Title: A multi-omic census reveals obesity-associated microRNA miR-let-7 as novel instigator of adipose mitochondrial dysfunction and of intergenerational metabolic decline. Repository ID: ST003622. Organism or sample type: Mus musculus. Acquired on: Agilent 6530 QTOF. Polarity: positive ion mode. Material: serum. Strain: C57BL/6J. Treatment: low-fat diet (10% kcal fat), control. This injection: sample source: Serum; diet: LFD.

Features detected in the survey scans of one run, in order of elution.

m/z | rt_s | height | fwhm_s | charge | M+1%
373.038 | 83 | 2.0e3 | 1 | - | -
127.038 | 83 | 9.0e2 | 6 | - | -
419.314 | 83 | 7.3e2 | 11 | - | -
131.038 | 83 | 1.4e3 | 2 | - | -
686.993 | 83 | 1.2e3 | 4 | - | -
74.061 | 83 | 1.2e3 | 3 | - | -
170.090 | 83 | 1.2e3 | 1 | - | -
570.961 | 83 | 9.6e2 | 4 | - | -
398.064 | 83 | 9.5e2 | 1 | - | -
665.014 | 83 | 4.1e3 | 3 | 1 | 22
879.022 | 83 | 1.8e3 | 3 | 1 | 40
901.006 | 83 | 1.6e3 | 4 | - | -
548.978 | 83 | 1.3e3 | 4 | - | -
450.124 | 83 | 1.2e3 | 2 | - | -
859.014 | 83 | 1.0e3 | 2 | - | -
187.105 | 83 | 7.9e2 | 2 | - | -
112.051 | 83 | 7.9e2 | 4 | - | -
175.118 | 84 | 4.2e3 | 4 | - | -
351.054 | 84 | 3.7e3 | 2 | - | -
444.993 | 84 | 2.2e3 | 4 | 1 | 20
680.989 | 84 | 1.3e3 | 3 | - | -
376.086 | 84 | 1.1e3 | 2 | - | -
894.995 | 84 | 1.0e3 | 3 | - | -
910.966 | 84 | 9.8e2 | 2 | - | -
673.968 | 84 | 9.4e2 | 2 | - | -
289.981 | 84 | 9.2e2 | 3 | - | -
654.972 | 84 | 8.9e2 | 3 | - | -
142.085 | 84 | 7.7e2 | 2 | - | -
881.002 | 84 | 7.3e2 | 3 | - | -
873.010 | 84 | 7.1e2 | 3 | - | -
157.013 | 84 | 4.0e3 | 3 | - | -
460.961 | 84 | 3.5e3 | 3 | 1 | 20
212.009 | 84 | 3.4e3 | 3 | - | -
111.008 | 84 | 2.3e3 | 2 | - | -
330.052 | 84 | 2.3e3 | 3 | - | -
238.002 | 84 | 2.0e3 | 3 | - | -
645.016 | 84 | 1.5e3 | 3 | - | -
258.112 | 84 | 1.2e3 | 2 | - | -
888.981 | 84 | 1.1e3 | 3 | - | -
415.970 | 84 | 1.1e3 | 3 | - | -
118.174 | 84 | 9.8e2 | 3 | - | -
436.986 | 84 | 9.7e2 | 2 | - | -
164.095 | 84 | 8.9e2 | 3 | - | -
916.971 | 84 | 8.0e2 | 3 | - | -
423.007 | 84 | 2.7e3 | 3 | 1 | 20
431.008 | 84 | 2.6e3 | 3 | - | -
637.016 | 84 | 2.4e3 | 2 | 1 | 24
674.970 | 84 | 2.4e3 | 3 | 1 | 29
136.508 | 84 | 1.9e3 | 3 | - | -
623.025 | 84 | 1.7e3 | 3 | 1 | 22
652.985 | 84 | 1.3e3 | 2 | 1 | 37
43.019 | 84 | 9.6e2 | 3 | - | -
164.092 | 84 | 8.5e2 | 3 | - | -
599.049 | 84 | 7.6e2 | 1 | - | -
285.983 | 84 | 7.2e2 | 4 | - | -
158.153 | 85 | 2.0e3 | 2 | - | -
659.007 | 85 | 1.5e3 | 3 | - | -
623.031 | 85 | 1.4e3 | 2 | - | -
42.034 | 85 | 9.1e2 | 5 | - | -
262.997 | 85 | 8.8e2 | 2 | - | -
239.003 | 85 | 7.2e2 | 2 | - | -
427.014 | 85 | 1.8e3 | 5 | - | -
574.290 | 85 | 1.3e3 | 2 | - | -
335.979 | 85 | 9.5e2 | 5 | - | -
411.034 | 85 | 9.0e2 | 1 | - | -
242.982 | 85 | 7.7e2 | 5 | - | -
202.036 | 85 | 7.2e2 | 2 | - | -
307.025 | 86 | 4.3e3 | 4 | - | -
148.097 | 86 | 4.2e3 | 2 | - | -
96.045 | 86 | 1.5e3 | 2 | - | -
397.057 | 86 | 1.4e3 | 3 | - | -
263.001 | 86 | 1.0e3 | 4 | - | -
356.947 | 86 | 7.6e2 | 3 | - | -
170.080 | 86 | 3.8e3 | 2 | - | -
172.957 | 86 | 2.4e3 | 8 | - | -
258.980 | 86 | 1.8e3 | 2 | - | -
158.043 | 86 | 1.7e3 | 3 | - | -
206.033 | 86 | 1.6e3 | 3 | - | -
335.168 | 86 | 9.5e2 | 3 | - | -
134.041 | 86 | 7.0e2 | 2 | - | -
176.055 | 86 | 3.8e3 | 2 | - | -
341.173 | 86 | 3.0e3 | 3 | 3 | 47
126.053 | 86 | 2.3e3 | 2 | - | -
131.930 | 86 | 1.5e3 | 8 | - | -
148.005 | 86 | 9.8e2 | 5 | - | -
107.082 | 86 | 9.7e2 | 2 | - | -
295.063 | 86 | 9.0e2 | 2 | - | -
161.003 | 86 | 8.0e2 | 12 | - | -
150.978 | 86 | 7.3e2 | 2 | - | -
412.052 | 86 | 7.1e2 | 3 | - | -
202.031 | 87 | 1.2e3 | 4 | - | -
158.963 | 87 | 9.4e2 | 3 | - | -
80.949 | 87 | 7.3e2 | 3 | - | -
218.139 | 87 | 3.9e3 | 2 | - | -
166.086 | 87 | 3.6e3 | 2 | - | -
233.985 | 87 | 7.4e2 | 4 | - | -
174.034 | 87 | 1.5e3 | 4 | - | -
136.052 | 87 | 1.0e3 | 2 | - | -
174.952 | 87 | 9.5e2 | 4 | - | -
680.105 | 87 | 8.5e2 | 4 | - | -
194.114 | 87 | 7.1e2 | 1 | - | -
134.081 | 88 | 3.0e3 | 3 | - | -
511.257 | 88 | 2.2e3 | 3 | - | -
88.075 | 88 | 1.3e3 | 4 | - | -
415.073 | 88 | 9.6e2 | 3 | - | -
420.197 | 88 | 7.4e2 | 2 | - | -
689.060 | 88 | 1.4e3 | 5 | - | -
231.047 | 88 | 1.2e3 | 4 | - | -
653.109 | 88 | 1.0e3 | 3 | - | -
326.560 | 88 | 9.9e2 | 3 | - | -
235.021 | 88 | 9.7e2 | 3 | - | -
275.569 | 88 | 3.8e3 | 3 | 2 | 35
538.127 | 88 | 1.6e3 | 3 | - | -
625.138 | 88 | 1.3e3 | 3 | 2 | 67
335.044 | 88 | 1.2e3 | 3 | - | -
243.043 | 88 | 1.1e3 | 4 | - | -
381.089 | 88 | 1.0e3 | 2 | - | -
242.562 | 88 | 9.8e2 | 2 | - | -
220.126 | 88 | 8.7e2 | 7 | - | -
245.065 | 88 | 8.7e2 | 4 | - | -
197.050 | 88 | 7.8e2 | 3 | - | -
319.560 | 88 | 7.1e2 | 2 | - | -
310.088 | 88 | 6.9e2 | 2 | - | -
126.066 | 89 | 4.1e3 | 2 | - | -
355.074 | 89 | 2.9e3 | 3 | - | -
296.106 | 89 | 2.7e3 | 2 | - | -
242.117 | 89 | 2.4e3 | 1 | - | -
409.085 | 89 | 2.2e3 | 2 | 1 | 23
179.050 | 89 | 1.3e3 | 2 | - | -
139.052 | 89 | 1.1e3 | 3 | - | -
142.046 | 89 | 7.9e2 | 3 | - | -
278.147 | 89 | 7.4e2 | 2 | - | -
735.092 | 89 | 7.3e2 | 4 | - | -
326.058 | 89 | 3.4e3 | 4 | - | -
241.154 | 89 | 3.0e3 | 9 | - | -
652.111 | 89 | 1.8e3 | 3 | - | -
666.073 | 89 | 1.7e3 | 3 | - | -
318.068 | 89 | 1.3e3 | 4 | - | -
711.118 | 89 | 1.1e3 | 3 | - | -
765.050 | 89 | 7.6e2 | 3 | - | -
255.095 | 89 | 7.6e2 | 2 | - | -
339.155 | 89 | 3.1e3 | 2 | - | -
679.102 | 89 | 2.2e3 | 5 | - | -
427.091 | 89 | 8.9e2 | 5 | - | -
733.114 | 89 | 7.0e2 | 4 | - | -
319.066 | 90 | 2.9e3 | 4 | - | -
110.036 | 90 | 2.6e3 | 3 | - | -
199.069 | 90 | 2.1e3 | 4 | - | -
230.989 | 90 | 1.2e3 | 5 | - | -
665.084 | 90 | 7.1e2 | 3 | - | -
229.975 | 90 | 3.9e3 | 3 | - | -
281.075 | 90 | 2.0e3 | 2 | - | -
91.019 | 90 | 1.6e3 | 3 | - | -
348.993 | 90 | 1.5e3 | 2 | - | -
283.090 | 90 | 1.5e3 | 3 | - | -
125.529 | 90 | 9.3e2 | 3 | - | -
297.041 | 90 | 8.7e2 | 2 | - | -
375.997 | 90 | 7.2e2 | 2 | - | -
260.974 | 90 | 2.3e3 | 3 | - | -
214.002 | 90 | 1.3e3 | 3 | - | -
306.153 | 90 | 1.1e3 | 2 | - | -
190.083 | 90 | 1.0e3 | 2 | - | -
264.122 | 90 | 9.6e2 | 4 | - | -
419.312 | 90 | 9.5e2 | 2 | - | -
325.045 | 90 | 8.2e2 | 2 | - | -
327.058 | 90 | 7.1e2 | 4 | - | -
240.099 | 91 | 3.0e3 | 3 | - | -
303.057 | 91 | 1.7e3 | 2 | - | -
197.006 | 91 | 1.1e3 | 2 | - | -
109.075 | 91 | 8.2e2 | 7 | - | -
174.026 | 91 | 2.7e3 | 3 | - | -
133.514 | 91 | 1.2e3 | 4 | - | -
176.026 | 91 | 8.6e2 | 5 | - | -
154.967 | 91 | 8.5e2 | 3 | - | -
295.059 | 91 | 7.6e2 | 3 | - | -
144.065 | 91 | 1.8e3 | 7 | - | -
192.069 | 91 | 1.2e3 | 2 | - | -
128.069 | 91 | 7.8e2 | 15 | - | -
354.074 | 91 | 7.0e2 | 3 | - | -
178.123 | 92 | 9.6e2 | 4 | - | -
167.013 | 92 | 7.0e2 | 6 | - | -
169.046 | 92 | 1.6e3 | 4 | - | -
230.158 | 92 | 1.4e3 | 3 | - | -
142.947 | 92 | 1.0e3 | 2 | - | -
315.128 | 92 | 9.8e2 | 2 | - | -
194.118 | 92 | 9.3e2 | 4 | - | -
287.981 | 92 | 7.3e2 | 2 | - | -
156.068 | 92 | 1.6e3 | 2 | - | -
130.525 | 92 | 9.9e2 | 3 | - | -
148.006 | 92 | 7.9e2 | 4 | - | -
174.956 | 92 | 7.4e2 | 3 | - | -
213.124 | 93 | 1.2e3 | 3 | - | -
159.027 | 93 | 2.2e3 | 7 | - | -
136.050 | 93 | 1.8e3 | 6 | - | -
233.983 | 93 | 9.9e2 | 2 | - | -
202.030 | 93 | 1.5e3 | 7 | - | -
126.016 | 93 | 1.3e3 | 4 | - | -
265.021 | 93 | 1.0e3 | 3 | - | -
775.209 | 94 | 3.0e3 | 3 | 1 | 37
174.033 | 94 | 2.3e3 | 4 | - | -
924.014 | 94 | 1.9e3 | 39 | - | -
174.954 | 94 | 1.4e3 | 4 | - | -
348.070 | 94 | 8.5e2 | 5 | - | -
186.075 | 94 | 1.2e3 | 18 | - | -
797.196 | 94 | 8.1e2 | 3 | - | -
97.971 | 95 | 1.3e3 | 4 | - | -
150.977 | 95 | 1.1e3 | 6 | - | -
208.154 | 95 | 3.7e3 | 2 | - | -
402.126 | 95 | 1.7e3 | 3 | - | -
230.157 | 95 | 1.3e3 | 8 | - | -
415.071 | 95 | 6.8e2 | 2 | - | -
325.018 | 95 | 2.0e3 | 3 | - | -
162.529 | 95 | 1.8e3 | 3 | - | -
345.003 | 95 | 1.5e3 | 3 | - | -
206.048 | 95 | 1.5e3 | 5 | - | -
116.104 | 95 | 1.3e3 | 3 | - | -
329.030 | 95 | 1.3e3 | 2 | - | -
661.324 | 95 | 1.3e3 | 2 | 1 | 35
359.068 | 95 | 1.1e3 | 3 | - | -
306.156 | 95 | 1.1e3 | 2 | - | -
533.111 | 95 | 8.3e2 | 2 | - | -
336.970 | 95 | 7.2e2 | 3 | - | -
340.022 | 95 | 7.1e2 | 3 | - | -
331.167 | 96 | 2.6e3 | 3 | - | -
180.100 | 96 | 1.8e3 | 2 | - | -
334.973 | 96 | 1.4e3 | 3 | - | -
387.011 | 96 | 1.1e3 | 2 | - | -
188.035 | 96 | 9.0e2 | 2 | - | -
513.112 | 96 | 8.8e2 | 2 | - | -
449.083 | 96 | 7.9e2 | 2 | - | -
133.926 | 96 | 7.9e2 | 5 | - | -
105.056 | 96 | 2.6e3 | 3 | - | -
233.986 | 96 | 7.8e2 | 5 | - | -
694.139 | 96 | 7.6e2 | 7 | - | -
366.117 | 96 | 1.3e3 | 3 | - | -
127.038 | 96 | 1.1e3 | 9 | - | -
270.128 | 96 | 9.7e2 | 2 | - | -
149.019 | 96 | 8.8e2 | 2 | - | -
243.080 | 96 | 8.4e2 | 4 | - | -
254.070 | 96 | 7.3e2 | 3 | - | -
326.122 | 97 | 1.5e3 | 4 | - | -
219.041 | 97 | 1.2e3 | 2 | - | -
123.057 | 97 | 9.0e2 | 3 | - | -
241.155 | 97 | 3.0e3 | 22 | - | -
242.064 | 97 | 1.6e3 | 3 | - | -
175.014 | 97 | 1.3e3 | 3 | - | -
178.123 | 97 | 8.5e2 | 7 | - | -
130.527 | 97 | 6.9e2 | 5 | - | -
383.094 | 97 | 1.8e3 | 3 | - | -
314.132 | 97 | 1.5e3 | 3 | - | -
126.019 | 97 | 1.5e3 | 7 | - | -
103.041 | 97 | 1.3e3 | 12 | - | -
263.073 | 97 | 1.3e3 | 3 | - | -
238.095 | 98 | 1.8e3 | 3 | - | -
85.029 | 98 | 9.7e2 | 8 | - | -
101.077 | 98 | 7.2e2 | 8 | - | -
304.135 | 98 | 1.9e3 | 3 | 1 | 30
383.098 | 98 | 1.8e3 | 2 | - | -
378.137 | 98 | 1.1e3 | 3 | - | -
169.042 | 98 | 1.0e3 | 2 | - | -
173.073 | 98 | 7.1e2 | 3 | - | -
304.139 | 98 | 1.8e3 | 3 | - | -
292.119 | 98 | 1.3e3 | 3 | - | -
167.072 | 98 | 8.0e2 | 2 | - | -
224.130 | 99 | 1.3e3 | 5 | - | -
214.080 | 99 | 1.1e3 | 2 | - | -
456.235 | 99 | 9.6e2 | 2 | - | -
310.127 | 99 | 7.2e2 | 5 | - | -
158.963 | 99 | 2.0e3 | 9 | - | -
322.129 | 99 | 1.7e3 | 4 | - | -
179.990 | 99 | 1.1e3 | 7 | - | -
144.061 | 100 | 1.2e3 | 4 | - | -
245.162 | 100 | 1.1e3 | 3 | - | -
542.188 | 100 | 8.9e2 | 2 | - | -
282.007 | 100 | 1.9e3 | 3 | - | -
109.072 | 100 | 9.6e2 | 2 | - | -
377.112 | 100 | 8.2e2 | 4 | - | -
107.050 | 100 | 3.2e3 | 3 | - | -
226.047 | 100 | 3.1e3 | 4 | - | -
95.049 | 100 | 2.4e3 | 3 | - | -
192.124 | 100 | 2.0e3 | 3 | - | -
163.062 | 100 | 9.3e2 | 6 | - | -
273.975 | 100 | 8.3e2 | 3 | - | -
220.037 | 101 | 2.3e3 | 3 | - | -
233.116 | 101 | 2.0e3 | 4 | - | -
582.173 | 101 | 1.6e3 | 2 | - | -
568.186 | 101 | 1.6e3 | 2 | - | -
363.157 | 101 | 1.5e3 | 1 | 1 | 26
598.146 | 101 | 1.5e3 | 2 | 1 | 45
417.076 | 101 | 1.4e3 | 3 | - | -
266.033 | 101 | 1.3e3 | 3 | - | -
749.260 | 101 | 1.1e3 | 2 | - | -
401.102 | 101 | 1.0e3 | 2 | - | -
77.039 | 101 | 2.8e3 | 3 | - | -
233.113 | 101 | 2.3e3 | 3 | - | -
453.054 | 101 | 2.1e3 | 2 | 1 | 42
175.116 | 101 | 2.0e3 | 4 | - | -
271.980 | 101 | 1.7e3 | 4 | - | -
227.058 | 101 | 7.6e2 | 2 | - | -
280.092 | 101 | 4.1e3 | 2 | - | -
175.120 | 101 | 1.3e3 | 3 | - | -
296.065 | 101 | 1.2e3 | 2 | - | -
258.108 | 102 | 1.7e3 | 4 | - | -
205.128 | 102 | 1.5e3 | 3 | - | -
139.965 | 102 | 9.3e2 | 9 | - | -
195.996 | 102 | 8.8e2 | 8 | - | -
178.122 | 102 | 1.2e3 | 20 | - | -
419.311 | 102 | 7.9e2 | 8 | - | -
215.014 | 102 | 1.4e3 | 3 | - | -
353.134 | 103 | 2.9e3 | 3 | 1 | 24
84.960 | 103 | 1.1e3 | 7 | - | -
173.075 | 103 | 8.3e2 | 3 | - | -
191.054 | 103 | 7.5e2 | 2 | - | -
944.990 | 103 | 7.1e2 | 2 | - | -
89.508 | 103 | 2.9e3 | 11 | - | -
158.961 | 103 | 2.6e3 | 4 | - | -
97.969 | 103 | 1.9e3 | 15 | - | -
202.027 | 103 | 1.2e3 | 8 | - | -
224.130 | 103 | 1.1e3 | 7 | - | -
694.135 | 103 | 7.7e2 | 1 | - | -
130.008 | 104 | 2.2e3 | 15 | - | -
81.521 | 104 | 2.0e3 | 12 | - | -
305.097 | 104 | 1.2e3 | 3 | - | -
151.035 | 104 | 9.3e2 | 7 | - | -
280.996 | 104 | 7.9e2 | 3 | - | -
154.049 | 104 | 7.0e2 | 3 | - | -
125.986 | 104 | 3.5e3 | 15 | - | -
102.013 | 104 | 2.8e3 | 10 | - | -
228.086 | 104 | 2.2e3 | 2 | - | -
110.011 | 104 | 1.3e3 | 11 | - | -
208.065 | 104 | 1.3e3 | 3 | - | -
327.078 | 104 | 8.9e2 | 2 | - | -
169.045 | 104 | 7.2e2 | 4 | - | -
123.049 | 104 | 1.7e3 | 2 | - | -
179.992 | 104 | 1.5e3 | 10 | - | -
126.019 | 104 | 1.3e3 | 4 | - | -
205.038 | 104 | 1.2e3 | 3 | - | -
144.061 | 104 | 1.1e3 | 4 | - | -
156.059 | 104 | 9.9e2 | 3 | - | -
348.066 | 104 | 9.0e2 | 4 | - | -
81.938 | 104 | 8.5e2 | 7 | - | -
128.073 | 104 | 7.4e2 | 2 | - | -
85.027 | 104 | 7.2e2 | 5 | - | -
228.083 | 105 | 1.8e3 | 3 | - | -
144.064 | 105 | 1.2e3 | 11 | - | -
154.971 | 105 | 9.9e2 | 2 | - | -
230.157 | 105 | 9.8e2 | 14 | - | -
116.976 | 105 | 8.4e2 | 7 | - | -
142.954 | 105 | 7.6e2 | 3 | - | -
130.525 | 105 | 7.3e2 | 7 | - | -
221.093 | 105 | 3.5e3 | 3 | - | -
172.957 | 105 | 3.3e3 | 15 | - | -
194.118 | 105 | 2.3e3 | 3 | - | -
371.603 | 105 | 1.7e3 | 3 | - | -
61.008 | 105 | 1.3e3 | 16 | - | -
167.015 | 105 | 1.1e3 | 14 | - | -
223.990 | 105 | 1.0e3 | 7 | - | -
122.964 | 105 | 9.0e2 | 5 | - | -
158.964 | 105 | 2.9e3 | 5 | - | -
131.930 | 105 | 1.8e3 | 11 | - | -
316.113 | 105 | 8.8e2 | 2 | - | -
124.085 | 105 | 7.2e2 | 5 | - | -
188.092 | 106 | 2.0e3 | 2 | - | -
205.126 | 106 | 9.2e2 | 4 | - | -
184.982 | 106 | 1.0e3 | 17 | - | -
230.982 | 106 | 7.1e2 | 3 | - | -
303.006 | 107 | 2.1e3 | 2 | - | -
160.131 | 107 | 6.9e2 | 5 | - | -
156.980 | 107 | 1.9e3 | 7 | - | -
281.026 | 107 | 1.7e3 | 4 | - | -
263.075 | 107 | 1.2e3 | 9 | - | -
291.106 | 107 | 1.1e3 | 2 | - | -
178.120 | 107 | 8.9e2 | 4 | - | -
72.938 | 107 | 8.4e2 | 6 | - | -
353.092 | 107 | 1.7e3 | 2 | - | -
178.975 | 107 | 1.1e3 | 5 | - | -
221.998 | 107 | 9.9e2 | 4 | - | -
161.004 | 107 | 8.6e2 | 9 | - | -
257.005 | 107 | 7.2e2 | 5 | - | -
288.075 | 108 | 2.8e3 | 3 | - | -
304.048 | 108 | 2.7e3 | 3 | - | -
289.973 | 108 | 2.4e3 | 4 | - | -
326.031 | 108 | 1.8e3 | 3 | - | -
435.142 | 108 | 1.7e3 | 2 | - | -
353.014 | 108 | 1.6e3 | 3 | - | -
69.070 | 108 | 1.4e3 | 2 | - | -
280.035 | 108 | 1.1e3 | 5 | - | -
405.181 | 108 | 1.0e3 | 2 | - | -
302.047 | 108 | 1.0e3 | 3 | - | -
87.175 | 108 | 9.4e2 | 3 | - | -
243.980 | 108 | 8.5e2 | 2 | - | -
324.992 | 108 | 8.4e2 | 3 | - | -
276.017 | 108 | 7.2e2 | 2 | - | -
154.083 | 108 | 4.2e3 | 3 | - | -
259.029 | 108 | 2.6e3 | 4 | - | -
392.113 | 108 | 2.6e3 | 3 | - | -
73.029 | 108 | 1.6e3 | 4 | - | -
176.066 | 108 | 1.5e3 | 3 | - | -
414.096 | 108 | 1.4e3 | 3 | - | -
419.171 | 108 | 1.4e3 | 2 | - | -
